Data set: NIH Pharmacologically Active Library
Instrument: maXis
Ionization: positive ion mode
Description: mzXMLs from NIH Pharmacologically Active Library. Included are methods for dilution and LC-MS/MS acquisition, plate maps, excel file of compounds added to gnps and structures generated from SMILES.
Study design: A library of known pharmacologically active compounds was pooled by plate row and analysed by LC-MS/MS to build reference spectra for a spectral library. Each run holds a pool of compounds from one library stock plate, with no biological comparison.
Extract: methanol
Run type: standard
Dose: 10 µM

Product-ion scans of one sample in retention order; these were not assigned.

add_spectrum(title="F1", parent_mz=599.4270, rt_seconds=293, mz=[117.0923,175.1332,446.1458,124.0803,115.0711,246.0788,331.2099,396.9955,442.1441,136.0792,468.7922,254.0290,262.0346,339.0511,568.7180,426.1695,246.1475,546.1204], RelativeIntensity=[999,765,680,510,500,457,457,425,425,404,393,361,361,351,351,319,308,298])

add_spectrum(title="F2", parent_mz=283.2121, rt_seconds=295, mz=[283.2123,232.9635,189.0199,201.1139,183.1043,130.0593,224.1384,178.1182,233.0364,197.1230,209.0979,252.0595,233.1063,102.9094,147.0200,185.1161,186.1358,161.0880], RelativeIntensity=[999,444,404,404,373,365,365,341,341,333,325,325,317,309,301,293,293,278])

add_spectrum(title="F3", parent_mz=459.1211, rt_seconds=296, mz=[459.1264,118.0537,208.9108,202.0747,356.0405,374.9624,246.0506,231.0383,327.8856,156.0929,369.0237,233.8970,323.2205,294.3353,86.9606,317.1056,355.0834,332.8273], RelativeIntensity=[999,470,460,450,450,430,410,400,400,390,390,380,380,370,360,350,350,320])

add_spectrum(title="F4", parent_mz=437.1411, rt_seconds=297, mz=[176.0316,208.0578,316.0592,220.9789,189.0034,291.0357,336.0705,224.0698,145.0764,148.0402,196.1125,360.1799,261.9733,271.0287,261.0656,373.8340,166.0518,334.0849], RelativeIntensity=[999,480,371,337,303,297,297,291,285,280,280,280,274,263,257,257,251,251])

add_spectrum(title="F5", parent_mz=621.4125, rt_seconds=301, mz=[619.3999,621.4145,169.0425,336.0815,233.1245,475.4912,233.0759,155.0896,357.1230,395.2799,166.0390,215.0397,228.1702,352.8703,254.0860,277.1744,440.8182,534.8021], RelativeIntensity=[999,798,304,268,242,237,221,216,216,216,211,211,211,206,201,201,190,190])

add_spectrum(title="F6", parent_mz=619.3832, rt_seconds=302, mz=[418.5118,393.8405,257.1088,292.8993,452.0082,478.3379,279.2092,232.9906,234.1892,257.0641,391.7419,483.0815,287.0662,330.0803,465.0069,250.1730,445.8595,538.0240], RelativeIntensity=[999,981,838,821,803,749,731,660,642,642,607,607,588,588,588,571,571,571])

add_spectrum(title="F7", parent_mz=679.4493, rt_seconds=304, mz=[437.8224,132.9878,284.1296,308.8657,392.2024,292.9060,456.9599,338.8454,97.0978,503.0396,212.9954,592.2571,362.8173,628.5994,173.9115,247.0661,617.0505,489.2738], RelativeIntensity=[999,852,753,688,671,655,655,622,606,590,573,573,557,540,524,524,524,508])

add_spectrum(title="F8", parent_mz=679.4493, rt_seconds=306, mz=[468.4694,542.1790,671.3625,367.0539,247.8996,512.3059,639.2449,163.0266,281.9269,488.3464,572.1174,594.9645,247.0197,298.6919,310.1796,494.0546,608.8717,652.8740], RelativeIntensity=[999,999,999,945,854,817,817,799,799,799,799,781,763,763,745,726,726,726])

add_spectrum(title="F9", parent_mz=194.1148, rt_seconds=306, mz=[134.0592,151.0629,150.0517,135.0657,152.0650,82.8926,106.0640,194.1110,150.0158,47.9129,133.0616,102.9297,110.0332,108.0793,166.0889,148.0759,105.0589,129.8349], RelativeIntensity=[999,637,549,256,207,145,135,133,128,125,121,116,106,103,103,96,93,93])

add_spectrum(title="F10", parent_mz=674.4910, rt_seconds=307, mz=[115.0712,617.5414,371.9051,326.8777,671.2594,117.0913,337.0679,309.9658,320.1082,459.4833,402.2399,438.1858,175.1214,339.1393,349.2496,382.2399,554.9896,353.1662], RelativeIntensity=[999,962,925,888,851,814,777,759,759,759,703,703,684,684,684,684,684,666])

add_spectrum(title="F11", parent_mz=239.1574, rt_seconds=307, mz=[171.1040,156.0780,167.9621,154.0925,233.0429,186.9761,172.1142,110.0641,164.0627,184.1158,139.0582,119.0856,107.0699,233.1128,176.9304,153.0762,170.0884,132.9010], RelativeIntensity=[999,507,297,287,266,256,246,236,236,236,230,225,220,220,215,210,205,200])

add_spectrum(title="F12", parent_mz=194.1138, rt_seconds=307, mz=[151.0634,134.0598,150.0562,179.0955,135.0658,107.1090,106.0664,166.0858,82.9978,105.1426,133.8802,160.0819,83.8996,95.0302,126.0728,152.0669,77.8909,141.0701], RelativeIntensity=[999,883,766,308,229,202,195,171,157,157,154,154,147,144,140,140,133,133])

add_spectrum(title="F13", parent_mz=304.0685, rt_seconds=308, mz=[208.0740,244.0486,138.9872,209.1327,91.0504,176.9330,180.0923,119.0639,272.0525,286.2076,150.0525,138.9965,172.1081,268.0946,198.0912,151.0024,236.0729,297.3657], RelativeIntensity=[999,579,568,558,536,505,505,463,463,463,452,431,431,431,421,368,358,358])

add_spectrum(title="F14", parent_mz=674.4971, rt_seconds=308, mz=[646.1379,372.9270,382.8902,290.1541,633.3909,626.9454,416.8044,542.7308,467.8710,477.2862,260.1246,310.1026,285.1479,431.7890,317.1097,404.2746,412.1969,394.1536], RelativeIntensity=[999,980,980,906,814,777,759,740,703,684,611,611,592,592,518,518,518,500])

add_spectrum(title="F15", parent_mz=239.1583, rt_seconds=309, mz=[171.1004,160.0919,135.0226,120.0736,76.0399,184.1292,170.0929,179.0200,116.0040,101.9526,133.0248,208.1062,169.2114,117.0051,188.9325], RelativeIntensity=[999,631,558,536,526,515,494,484,463,452,452,442,410,400,305])

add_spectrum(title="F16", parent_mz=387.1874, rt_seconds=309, mz=[175.0151,293.0837,118.0754,105.0670,182.9481,190.9597,138.8985,171.1197,214.9173,312.0753,185.1163,328.2176,140.1210,329.1702,343.1832,164.9177,179.9559,288.1434], RelativeIntensity=[999,389,382,322,309,302,295,295,295,295,275,275,268,268,268,261,255,255])

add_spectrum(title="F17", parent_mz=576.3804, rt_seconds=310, mz=[362.2676,219.1971,360.3843,102.0896,225.1409,115.0381,123.1178,362.0071,339.2565,275.1602,220.1721,321.1737,207.1025,233.1095,235.0158,388.2992,421.9153,306.1543], RelativeIntensity=[999,576,508,440,432,415,406,398,390,381,372,372,364,364,356,356,347,339])

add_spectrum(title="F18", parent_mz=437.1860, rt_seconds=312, mz=[437.1902,303.1195,156.1050,319.7907,223.9982,219.9120,120.0800,285.1761,331.8983,316.8468,349.0445,301.1525,360.8563,101.0601,107.9674,227.8936,309.1038,338.8163], RelativeIntensity=[999,480,399,266,261,244,223,223,223,210,210,206,206,201,201,201,193,193])

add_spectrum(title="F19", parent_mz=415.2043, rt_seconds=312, mz=[119.0834,135.0828,161.0981,201.1676,103.0487,91.0562,120.0843,111.0227,117.0674,301.1442,293.9806,87.0720,107.0831,198.9967,325.1233,76.9782,107.9653,156.9638], RelativeIntensity=[999,571,436,413,360,338,338,330,330,330,315,300,300,300,300,293,293,293])

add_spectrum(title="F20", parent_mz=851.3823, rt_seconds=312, mz=[437.1925,438.1935,807.9945,128.9516,312.0186,422.6755,194.1800,438.8269,636.9108,329.2348,439.1914,427.7155,303.1110,350.7944,304.1199,320.6954,423.7934,215.7582], RelativeIntensity=[999,710,173,141,139,129,122,122,119,117,117,109,105,105,102,102,102,100])

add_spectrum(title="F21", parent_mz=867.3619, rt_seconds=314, mz=[453.1645,454.1694,455.1653,437.1769,554.4638,510.9951,385.4331,197.0585,380.9097,502.9597,439.1925,319.1932,212.8852,370.9610,125.0844,378.3889,161.0223,437.7811], RelativeIntensity=[999,317,269,101,42,39,38,37,35,35,34,32,32,32,31,31,30,30])

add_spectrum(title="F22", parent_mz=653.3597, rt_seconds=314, mz=[437.1934,438.1982,208.9424,113.0368,447.3194,395.1256,435.8551,324.2233,195.1715,392.3767,267.8205,226.9511,437.0027,71.9734,650.4444,405.2108,455.2218,238.9867], RelativeIntensity=[999,440,102,72,72,68,64,60,58,58,57,56,54,53,53,52,52,50])

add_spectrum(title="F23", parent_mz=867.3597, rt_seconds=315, mz=[453.1648,455.1658,454.1723,456.1708,437.1949,672.0063,511.1165,350.1684,384.1368,721.4790,421.7676,438.1892,601.1013,192.2406,434.8582,519.9243,532.9302,566.0152], RelativeIntensity=[999,288,236,103,87,66,63,59,57,57,56,54,54,53,52,52,52,52])

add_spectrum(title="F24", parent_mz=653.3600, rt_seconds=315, mz=[437.1904,438.1890,439.1997,442.4870,117.0909,306.1818,541.1497,261.0430,237.8526,437.2473,235.0948,440.4175,455.2005,341.2460,359.2437,422.8679,495.8118,290.9576], RelativeIntensity=[999,323,172,146,143,123,123,117,115,115,112,102,99,97,97,97,97,89])

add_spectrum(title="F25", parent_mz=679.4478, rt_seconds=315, mz=[437.1967,438.1934,219.0775,558.4922,220.9404,677.4346,335.8589,482.8368,676.8030,229.2477,454.1946,568.3284,135.8424,191.0420,508.3932,267.1531,341.2387,234.9026], RelativeIntensity=[999,559,333,328,322,322,274,247,231,226,210,210,204,204,204,199,199,193])

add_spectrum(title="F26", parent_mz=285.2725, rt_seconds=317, mz=[155.9284,165.0683,283.2245,186.1872,198.1230,231.1078,123.1176,122.0752,184.1153,236.9049,111.0416,158.1007,209.0775,186.0786,230.9323,185.1214,210.0197,136.9768], RelativeIntensity=[999,872,872,854,781,781,744,708,672,672,654,654,635,617,599,527,490,454])

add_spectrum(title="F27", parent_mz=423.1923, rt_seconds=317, mz=[423.1966,322.8985,223.0995,313.3103,205.8838,350.3770,415.2324,123.0779,220.1896,401.4213,315.1202,157.0913,231.1411,236.2621,264.1879,140.1397,355.9836,211.9337], RelativeIntensity=[999,78,70,69,67,63,63,62,61,61,59,58,58,57,57,54,54,53])

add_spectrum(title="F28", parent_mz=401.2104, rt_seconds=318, mz=[111.0447,129.0539,193.1358,202.1138,170.9633,273.1732,201.1141,285.1204,124.1213,153.0685,184.0317,247.1351,101.0581,201.0517,130.0592,168.1384,203.1200,214.9841], RelativeIntensity=[999,694,450,389,381,381,374,366,359,351,351,343,336,313,305,305,305,305])

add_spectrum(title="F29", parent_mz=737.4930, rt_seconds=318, mz=[737.4986,437.1880,428.9802,342.2063,394.2002,487.9850,717.6187,431.6764,176.9459,356.8295,435.9131,703.9652,394.8525,132.9787,287.8998,320.8416,310.9858,438.1826], RelativeIntensity=[999,148,122,115,107,103,95,91,87,82,82,78,76,74,74,72,70,70])

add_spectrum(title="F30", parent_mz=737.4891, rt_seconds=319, mz=[737.4993,437.1898,503.6069,366.2567,383.0530,711.2188,273.1463,352.1863,438.2036,531.0754,458.8513,295.1246,735.7863,178.9558,343.1348,507.8951,434.8956,500.1201], RelativeIntensity=[999,91,70,65,63,63,61,61,54,54,52,51,51,48,47,47,45,45])

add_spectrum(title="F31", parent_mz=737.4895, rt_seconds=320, mz=[737.4977,206.0655,257.9905,243.0717,308.9289,350.8988,471.4152,279.2559,393.9749,137.0187,454.7249,285.1204,426.8391,603.3530,391.2891,187.0274,379.2216,461.7422], RelativeIntensity=[999,95,82,70,64,64,64,61,61,60,60,59,59,57,56,54,54,54])

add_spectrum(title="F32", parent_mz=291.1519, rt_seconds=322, mz=[233.0546,207.0794,257.9746,242.9105,133.0706,242.0395,144.0713,158.0608,160.9845,127.0399,246.7942,245.1928,275.1468,272.1571,183.9238,84.0381,225.0899,182.0736], RelativeIntensity=[999,979,919,899,859,839,819,819,819,799,739,679,659,599,579,559,559,539])

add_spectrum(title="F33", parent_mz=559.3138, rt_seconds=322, mz=[291.1538,313.8779,172.8737,198.8676,228.9315,290.0146,268.8345,336.2129,445.0658,470.9362,78.9094,292.1530,512.1926,192.1606,472.1681,148.9789,191.0063,200.8288], RelativeIntensity=[999,142,131,117,117,117,110,107,105,105,103,100,98,93,93,91,91,86])

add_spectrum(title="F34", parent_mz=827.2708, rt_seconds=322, mz=[387.1073,208.0565,377.1218,419.1275,462.1806,294.0839,373.0906,244.0486,421.1160,209.0604,430.1528,279.1147,388.1057,420.1367,625.1962,205.2161,240.0626,353.1508], RelativeIntensity=[999,929,916,800,788,723,577,512,506,474,448,416,416,416,391,378,378,378])

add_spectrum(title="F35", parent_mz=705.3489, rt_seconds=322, mz=[437.1915,438.2020,291.1566,303.1226,579.2514,680.7599,133.0683,497.8661,257.1058,273.1102,360.9245,244.9186,256.0951,110.9347,509.0847,439.1941,441.8552,247.2009], RelativeIntensity=[999,503,235,194,98,92,90,90,86,86,86,84,84,82,80,75,75,73])

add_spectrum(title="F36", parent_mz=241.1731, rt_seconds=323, mz=[173.1163,172.1079,184.1112,171.1019,186.9132,170.0953,157.0814,162.9552,116.0489,156.0767,79.8724,114.9686,114.9494,183.0879,130.0071,177.9800,174.2136,170.1186], RelativeIntensity=[999,589,579,568,547,505,484,484,463,442,431,431,368,358,347,315,284,84])

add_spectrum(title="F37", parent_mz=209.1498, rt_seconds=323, mz=[209.1512,179.1065,194.1317,133.0981,112.8507,134.0758,193.1248,179.0225,119.0832,129.0715,122.0797,147.1310,138.9584,105.0322,195.1298,152.8175,161.9455,105.0690], RelativeIntensity=[999,919,595,330,298,298,287,282,276,266,260,260,250,239,239,234,234,229])

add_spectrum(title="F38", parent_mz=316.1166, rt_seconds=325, mz=[154.0199,156.0104,316.1165,105.0342,157.0912,173.1196,107.0469,167.0354,287.0053,211.0998,161.0878,190.8630,214.0365,229.0249,232.0284,260.0598,145.8997,262.0535], RelativeIntensity=[999,612,591,559,537,494,483,483,473,440,419,398,398,398,387,376,365,354])

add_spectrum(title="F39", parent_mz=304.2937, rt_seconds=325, mz=[212.2360,304.2943,302.2794,274.1800,91.0729,227.9114,91.0531,226.1929,282.9096,86.9550,240.9350,180.9582,133.1255,234.9482,237.0427,128.9402,115.0069,132.0461], RelativeIntensity=[999,502,490,427,402,402,346,339,327,314,314,302,283,276,276,270,251,251])

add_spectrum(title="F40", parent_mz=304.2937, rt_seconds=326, mz=[212.2360,304.2979,179.9101,275.1496,177.1390,285.9272,302.2735,91.0535,212.9255,215.0685,142.8219,212.8006,116.9338,244.2085,199.8369,207.0218,274.0908,92.0576], RelativeIntensity=[999,337,261,217,197,197,197,193,180,180,169,156,152,152,144,144,144,140])

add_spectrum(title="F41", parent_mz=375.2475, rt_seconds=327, mz=[159.1159,145.0997,131.0840,105.0692,133.1003,157.1010,237.1632,171.1151,183.1148,213.1638,297.2197,199.1442,161.1309,185.1279,279.2080,117.0679,129.0679,173.1330], RelativeIntensity=[999,812,725,716,657,585,476,469,458,447,447,399,386,373,360,350,339,334])

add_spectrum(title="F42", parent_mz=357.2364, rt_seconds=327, mz=[119.0829,147.1165,223.1445,153.0899,171.1152,161.1308,187.1154,157.1023,105.0691,279.2107,159.1163,145.1008,169.0984,131.0870,173.1310,315.2313,297.2163,143.0869], RelativeIntensity=[999,816,679,676,663,643,603,576,559,556,549,526,493,483,473,456,453,430])

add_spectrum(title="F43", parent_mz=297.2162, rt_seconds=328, mz=[197.1238,159.1117,105.0691,195.1213,157.0982,167.0895,238.1871,117.0707,193.0057,164.1158,183.1174,110.9262,223.1392,212.9751,156.0850,209.1437,185.1264,115.0582], RelativeIntensity=[999,914,903,808,680,659,659,648,627,617,606,574,553,542,521,521,500,489])

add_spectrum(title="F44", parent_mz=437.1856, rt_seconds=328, mz=[397.2378,398.2359,437.1914,173.0177,227.0223,211.1471,395.1819,413.1990,382.1652,245.0318,142.0784,173.1275,413.2553,216.1124,237.1865,303.1165,173.8695,431.2054], RelativeIntensity=[999,742,546,538,339,322,306,302,277,273,261,257,249,236,232,232,228,228])

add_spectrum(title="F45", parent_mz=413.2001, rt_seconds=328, mz=[133.0625,105.0689,119.0845,117.0652,159.1160,173.0097,133.0016,169.1023,102.9699,103.0547,107.0845,142.0737,118.0709,161.1269,139.0039,148.1200,151.0754,177.0914], RelativeIntensity=[999,803,736,353,259,255,234,230,225,225,221,221,213,213,208,208,208,208])

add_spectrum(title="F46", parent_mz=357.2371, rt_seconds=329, mz=[161.1301,107.0848,145.1017,119.0845,159.1162,175.1469,143.0834,279.2105,183.1171,173.1318,185.1328,169.1000,105.0694,157.1014,156.0898,237.1590,199.1466,171.1163], RelativeIntensity=[999,877,709,623,614,535,519,489,483,470,467,428,406,345,330,330,327,300])

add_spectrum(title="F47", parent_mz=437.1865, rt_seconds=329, mz=[437.1908,397.2311,398.2314,135.0756,185.1324,107.0862,275.0862,245.0339,263.1312,160.1174,271.1205,303.1270,143.0744,216.0918,304.1070,129.0707,413.2031,297.1936], RelativeIntensity=[999,376,249,206,206,195,184,176,171,162,160,160,154,154,152,149,146,144])

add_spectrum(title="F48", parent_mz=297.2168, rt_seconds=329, mz=[208.1205,128.0559,192.0062,279.2095,163.1510,220.1011,167.0894,124.9532,169.0948,196.1163,47.0065,135.1150,147.1142,199.1372,221.1270,142.0691,159.1088,258.1281], RelativeIntensity=[999,815,717,706,630,597,586,554,554,554,543,543,521,521,500,489,489,489])

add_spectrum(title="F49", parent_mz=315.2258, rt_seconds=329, mz=[105.0705,183.1143,103.0528,217.9890,142.0193,134.8722,66.8974,109.1038,128.0605,145.1028,239.9447,160.0666,175.1159,196.1265,133.0591,193.1027,123.0802,130.0798], RelativeIntensity=[999,627,588,539,529,519,509,509,509,509,490,480,470,460,450,450,441,441])

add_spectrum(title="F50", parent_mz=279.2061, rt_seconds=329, mz=[133.0629,141.0673,117.9759,133.0155,114.0613,195.0270,138.9524,128.9653,142.0691,106.0711,55.9257,79.1076,149.1004,153.0711,55.0346,103.0528,130.0775,154.0552], RelativeIntensity=[999,540,437,429,422,414,400,370,370,363,355,355,355,348,333,333,333,333])

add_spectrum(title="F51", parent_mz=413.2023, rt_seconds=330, mz=[133.0642,134.0672,105.0673,119.0844,135.0784,151.0782,173.0099,145.1052,124.9265,172.1183,64.9436,95.0475,126.9569,144.9782,172.9549,379.1405,113.0568,186.1032], RelativeIntensity=[999,171,157,126,88,78,67,53,49,49,48,48,48,47,47,47,46,46])

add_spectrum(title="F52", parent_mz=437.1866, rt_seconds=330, mz=[133.0621,290.8081,105.0717,219.1335,397.2257,305.0335,282.0768,346.0870,151.0828,153.0586,139.0072,214.1794,324.0690,249.1071,275.1109,98.9723,205.0457,364.2026], RelativeIntensity=[999,961,856,740,740,714,688,675,649,649,636,636,636,623,623,610,610,610])

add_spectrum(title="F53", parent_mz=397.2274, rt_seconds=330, mz=[133.0610,171.0492,223.1500,367.1943,221.8199,257.8817,123.0779,381.3136,149.0128,181.0869,227.0680,133.0825,134.0642,250.1638,191.0007,206.0323,219.1747,225.0748], RelativeIntensity=[999,476,476,458,430,430,420,401,392,392,383,364,364,364,355,355,345,345])

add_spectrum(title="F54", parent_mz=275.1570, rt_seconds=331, mz=[106.0626,223.0311,159.1160,188.1042,260.1979,261.0736,197.0081,170.0926,205.1818,158.9277,184.1127,204.1794,189.0964], RelativeIntensity=[999,479,458,437,416,416,385,364,364,343,323,302,260])

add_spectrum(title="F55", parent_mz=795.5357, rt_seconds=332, mz=[795.5316,211.9249,610.5759,335.1223,359.0323,498.0878,617.3028,452.1140,644.9832,323.1489,435.1777,437.0815,318.1341,531.1395,666.5067,324.1872,339.1240,538.1856], RelativeIntensity=[999,324,319,299,283,268,232,221,221,216,216,216,211,211,211,206,201,185])

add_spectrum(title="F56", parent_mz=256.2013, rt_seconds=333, mz=[171.1025,172.1066,156.0789,45.0178,119.1310,185.1169,144.0879,138.9711,252.9925,133.0659,64.9371,170.0936,184.1103,175.0084,182.0981,169.0843,69.9613,132.9902], RelativeIntensity=[999,301,201,129,129,129,127,115,115,110,105,105,98,96,96,91,86,86])

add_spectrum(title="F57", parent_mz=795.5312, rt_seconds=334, mz=[795.5430,423.1831,625.0417,274.0648,546.7248,516.1732,604.0231,201.0940,444.8180,595.9203,612.2200,780.0126,685.4103,717.3043,363.1816,434.8458,568.8125,610.9401], RelativeIntensity=[999,222,210,193,189,181,177,173,164,164,160,160,152,152,148,148,148,144])

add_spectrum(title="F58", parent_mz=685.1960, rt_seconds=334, mz=[354.0951,356.0983,355.1014,298.0342,437.2092,292.9538,85.9981,325.0120,176.0082,223.1292,291.2831,293.0560,367.9422,372.1052,225.1166,299.0423,363.9557,374.1143], RelativeIntensity=[999,434,254,200,154,146,134,128,116,113,113,113,113,113,108,105,105,105])

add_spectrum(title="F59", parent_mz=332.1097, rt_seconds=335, mz=[276.0514,154.0146,123.0416,121.0657,213.0781,170.0536,268.8996,221.1416,151.1023,179.0996,124.0913,74.8847,163.0720,161.1107,241.2813,154.0526,175.9623,253.1096], RelativeIntensity=[999,676,617,573,507,419,411,404,382,382,353,345,345,338,330,323,323,316])

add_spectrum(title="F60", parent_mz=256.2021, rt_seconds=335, mz=[171.1053,170.0926,184.1141,185.1190,202.9158,158.1008,205.0906,154.0600,179.9610,187.0437,153.0734,198.9096,130.9278,174.9183,198.0880,60.9487,234.9422,155.0325], RelativeIntensity=[999,920,894,749,749,697,644,631,631,631,604,591,578,578,578,539,539,526])

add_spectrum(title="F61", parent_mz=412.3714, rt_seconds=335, mz=[133.0641,312.2878,105.0689,145.0507,175.0447,255.2310,151.0779,283.2547,102.0871,116.0467,347.1950,140.1255,185.1133,119.0849,252.2332,256.2367,123.1154,183.1174], RelativeIntensity=[999,612,550,482,353,353,320,320,313,313,299,292,285,279,279,272,265,265])

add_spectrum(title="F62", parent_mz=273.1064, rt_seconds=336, mz=[184.1100,216.9469,234.9942,159.0106,176.1129,212.1511,120.0822,253.8575,204.1795,234.9697,189.1466,165.9672,181.9370,226.1243,174.1138,185.1242,196.1152,210.1237], RelativeIntensity=[999,677,644,559,559,559,537,537,526,526,516,440,419,408,387,387,387,365])

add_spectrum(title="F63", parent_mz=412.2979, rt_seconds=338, mz=[133.0652,105.0691,113.0595,341.2301,107.0854,283.2606,189.0363,228.1281,118.0170,125.1134,145.0531,123.1171,133.0338,119.0843,286.1566,340.3323,206.9734,410.3354], RelativeIntensity=[999,257,166,154,110,108,100,100,99,99,99,97,93,89,89,87,86,84])

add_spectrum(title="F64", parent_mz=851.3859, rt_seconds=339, mz=[438.2048,437.1964,605.3254,330.1133,459.0862,418.8870,691.8458,655.8315,245.9290,174.1874,295.9084,403.1902,534.9681,622.4374,675.9702,405.6639,747.7454,807.9882], RelativeIntensity=[999,894,286,236,236,226,221,216,201,196,186,186,186,181,181,171,171,171])

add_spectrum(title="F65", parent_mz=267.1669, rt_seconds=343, mz=[98.9840,109.1056,223.1169,191.0169,116.9725,195.1377,167.1433,251.1560,207.2508,158.9576], RelativeIntensity=[999,259,210,178,166,158,133,133,73,61])

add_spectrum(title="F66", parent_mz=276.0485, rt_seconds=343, mz=[123.0432,156.0071,154.0139,198.9318,63.0313,143.0264,155.0198,106.0380,121.0020,116.0101,212.9138,216.9494,192.0940,233.1088,149.0733,248.1307,143.0717,234.2133], RelativeIntensity=[999,547,541,394,389,337,337,315,294,289,268,268,252,252,231,231,226,226])

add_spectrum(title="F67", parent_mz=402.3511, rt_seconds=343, mz=[283.2628,284.2582,250.9226,322.8907,167.0739,385.2057,283.2074,259.2159,136.1183,341.1021,101.9442,162.9930,217.0725,219.0654,260.0209,117.0543,161.1281,47.9541], RelativeIntensity=[999,318,263,239,219,211,207,199,187,179,167,163,163,151,151,147,147,143])

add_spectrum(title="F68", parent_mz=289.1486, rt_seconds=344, mz=[233.1535,249.1815,250.2013,157.9405,83.0048,185.1186,203.1231,239.9319,145.1146,203.0971,150.9457,228.9284,163.9729,75.9304,160.1267,173.9429,200.9894,146.0704], RelativeIntensity=[999,759,506,364,351,351,351,345,339,327,308,302,296,290,278,265,259,253])

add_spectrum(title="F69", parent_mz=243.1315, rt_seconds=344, mz=[185.1186,142.0833,115.9651,130.0705,145.0378,170.0917,111.0121,213.1260,198.1136,160.9893,173.1012,201.1389,177.0622,149.1318,202.1423,241.1659,212.0986,227.1158], RelativeIntensity=[999,540,500,469,469,449,438,438,428,408,408,408,377,367,367,367,357,357])

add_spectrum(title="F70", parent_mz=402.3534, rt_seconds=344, mz=[283.2624,121.9212,300.9588,303.1347,372.1767,318.8514,259.0943,165.0247,222.9387,135.1078,219.2128,284.2654,358.1425,243.1397,164.9940,220.0623,314.1667,326.1754], RelativeIntensity=[999,420,366,351,351,343,320,290,282,275,275,275,259,252,244,244,244,244])

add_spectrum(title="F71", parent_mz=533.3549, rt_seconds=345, mz=[252.0528,262.0019,298.0963,252.0939,280.0777,515.3726,238.8787,157.0887,354.1572,390.2264,292.0549,368.8435,317.0981,378.8531,95.0085,267.1105,268.0547,421.2044], RelativeIntensity=[999,824,824,745,713,713,697,682,682,682,666,666,602,571,555,555,555,555])

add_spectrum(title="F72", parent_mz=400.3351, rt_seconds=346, mz=[283.2609,129.0798,144.1046,341.2657,282.1536,400.3310,283.3016,346.3943,217.9094,323.1595,119.0831,300.8313,377.0656,101.0580,107.0778,230.0228,183.0986,334.2229], RelativeIntensity=[999,654,633,542,415,415,394,394,373,338,331,331,331,310,302,302,289,289])

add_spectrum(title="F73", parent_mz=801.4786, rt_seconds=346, mz=[185.1024,428.0200,434.7916,532.5854,666.6865,783.7021,256.1681,313.2010,683.3740,498.7721,370.2748,402.9939,693.9930,335.2170,624.7778,541.1216,647.6803,133.9836], RelativeIntensity=[999,999,908,889,853,853,781,763,763,744,726,726,708,690,690,672,672,654])

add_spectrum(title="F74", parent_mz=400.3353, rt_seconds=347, mz=[144.1032,129.0753,239.2237,155.0697,340.2101,313.1902,173.9037,296.1377,186.1412,162.1106,102.0892,123.1133,156.0478,174.1374,371.1450,216.0098,219.0982,315.1910], RelativeIntensity=[999,647,518,395,395,381,374,374,367,359,352,338,338,338,338,323,323,323])
